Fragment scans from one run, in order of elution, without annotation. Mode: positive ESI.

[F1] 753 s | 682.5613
56.080, 16
63.973, 15
80.104, 21
142.964, 22
251.864, 16
272.891, 16
283.263, 40
297.277, 120
311.292, 122
322.865, 18
350.174, 17
368.972, 20
379.764, 21
393.763, 18
399.090, 20
422.078, 21
426.320, 29
444.331, 27
446.344, 31
456.362, 31
472.363, 22
474.374, 36
478.576, 15
501.473, 17
529.802, 19
622.404, 32
682.559, 999

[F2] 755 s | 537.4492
65.050, 8
71.085, 15
97.993, 8
103.975, 8
142.938, 16
202.095, 9
207.060, 8
257.017, 9
282.278, 31
298.864, 9
327.078, 56
333.840, 8
365.302, 231
397.155, 144
406.836, 8
430.371, 8
467.233, 177
484.210, 8
516.161, 8
537.448, 999

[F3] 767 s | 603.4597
73.084, 30
88.911, 28
138.121, 28
142.937, 29
155.079, 31
196.793, 28
209.059, 25
210.965, 30
270.983, 52
277.783, 30
321.240, 72
323.146, 258
329.027, 58
425.143, 37
456.300, 32
486.011, 34
603.457, 999

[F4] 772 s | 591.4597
311.146, 143
312.149, 17
365.173, 8
591.458, 999

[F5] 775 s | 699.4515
698.483, 16
699.449, 999

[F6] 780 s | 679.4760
61.032, 21
71.086, 40
226.005, 22
327.078, 22
328.081, 24
329.082, 21
397.156, 65
398.157, 156
399.164, 114
467.232, 125
468.236, 524
469.239, 530
527.208, 20
537.314, 48
538.314, 515
539.317, 999
567.069, 21
609.394, 73

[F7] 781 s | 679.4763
71.085, 45
183.876, 21
322.127, 38
391.126, 22
392.200, 21
397.151, 62
398.158, 160
399.162, 120
442.065, 20
467.234, 158
468.236, 564
469.240, 548
537.305, 87
538.314, 567
539.318, 999
609.393, 51
661.225, 22

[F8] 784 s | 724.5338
60.045, 49
66.054, 49
82.093, 53
104.132, 47
125.877, 53
187.114, 49
238.990, 48
246.934, 50
249.819, 49
274.737, 55
315.029, 53
361.253, 58
409.306, 50
468.233, 141
469.239, 195
504.877, 48
537.302, 163
538.315, 779
539.318, 999
608.385, 115
609.398, 295
688.413, 52

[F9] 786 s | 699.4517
699.449, 999
699.601, 29

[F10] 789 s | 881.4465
76.047, 28
80.063, 24
86.123, 24
249.003, 23
270.985, 254
282.971, 22
288.996, 43
321.180, 136
323.196, 144
329.027, 173
339.852, 22
357.239, 22
603.219, 999
604.215, 38
605.235, 703
733.642, 20
881.444, 619

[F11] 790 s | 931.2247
53.998, 15
65.002, 17
90.956, 17
95.078, 17
118.114, 17
147.170, 18
210.139, 18
225.924, 22
230.978, 20
264.857, 17
267.120, 20
431.119, 18
496.886, 17
577.168, 18
668.578, 21
676.389, 20
813.893, 18
846.731, 25
931.222, 999

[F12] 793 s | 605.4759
325.162, 152
326.165, 23
326.302, 9
327.309, 6
605.476, 999

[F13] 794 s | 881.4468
60.918, 39
66.068, 33
83.027, 40
138.973, 44
161.095, 54
167.036, 36
171.924, 41
172.946, 35
211.012, 35
216.003, 36
253.182, 36
270.985, 228
286.988, 39
316.753, 43
321.180, 155
323.194, 133
329.027, 151
486.189, 37
603.219, 999
605.236, 742
708.493, 39
754.719, 39
805.952, 42
881.443, 686

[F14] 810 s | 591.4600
124.006, 6
334.240, 27
339.177, 204
340.181, 29
348.250, 13
352.251, 11
459.216, 7
533.250, 6
591.458, 999

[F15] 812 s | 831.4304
270.985, 197
273.180, 102
288.996, 36
321.180, 111
329.028, 98
355.226, 22
555.220, 999
556.213, 25
603.219, 553
637.423, 28
831.427, 685

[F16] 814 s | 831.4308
270.985, 198
273.179, 73
288.995, 33
321.179, 110
329.028, 115
555.219, 999
556.224, 73
603.220, 562
604.223, 58
831.427, 630

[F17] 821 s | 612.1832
91.057, 409
114.073, 70
149.045, 99
167.055, 257
169.051, 63
221.084, 123
239.095, 517
240.095, 165
241.092, 235
268.978, 80
270.975, 73
285.009, 201
286.009, 97
287.009, 156
299.061, 370
300.062, 169
301.059, 324
303.020, 128
305.018, 102
346.974, 89
355.069, 617
356.070, 401
357.067, 999
373.079, 104
374.081, 57
375.078, 158
417.034, 87
420.992, 186

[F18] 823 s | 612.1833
91.057, 437
114.073, 68
149.045, 90
167.055, 291
221.084, 101
239.094, 521
240.095, 186
241.091, 245
268.978, 93
270.975, 91
285.009, 227
286.010, 104
287.009, 164
299.061, 404
300.062, 175
301.058, 341
303.019, 118
304.020, 65
305.017, 95
346.973, 72
355.069, 698
356.069, 405
357.067, 999
373.079, 96
374.080, 65
375.077, 157
417.035, 78
420.992, 205

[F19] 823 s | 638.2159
283.263, 999
311.294, 981

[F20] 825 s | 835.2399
91.057, 335
149.045, 208
167.055, 597
168.055, 201
221.085, 167
225.042, 288
227.039, 151
239.094, 740
240.096, 342
241.091, 308
285.009, 238
286.010, 144
299.061, 999
300.062, 597
301.058, 522
302.059, 207
344.975, 137
346.975, 134
355.069, 640
356.070, 671
357.067, 644
358.067, 430
359.027, 294
360.027, 351
361.026, 320
362.024, 192
374.079, 125
609.447, 402

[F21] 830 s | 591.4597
124.006, 122
252.268, 30
311.146, 85
312.148, 44
334.240, 999
338.233, 25
352.251, 561
376.251, 26
556.436, 77
574.449, 44

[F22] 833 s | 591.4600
95.085, 25
109.101, 35
124.006, 135
240.231, 27
252.268, 26
320.225, 29
334.240, 999
338.238, 26
352.251, 583
556.440, 74
574.447, 35

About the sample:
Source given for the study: environmental samples
Mass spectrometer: LTQ Orbitrap Elite
This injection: latitude and longitude as deposited: 32.87 N, 117.26 W; material: seawater or river water; extract: PPL solid-phase extraction; method: LC-MS/MS positive mode, LTQ Orbitrap Elite; setting: surf zone
Project: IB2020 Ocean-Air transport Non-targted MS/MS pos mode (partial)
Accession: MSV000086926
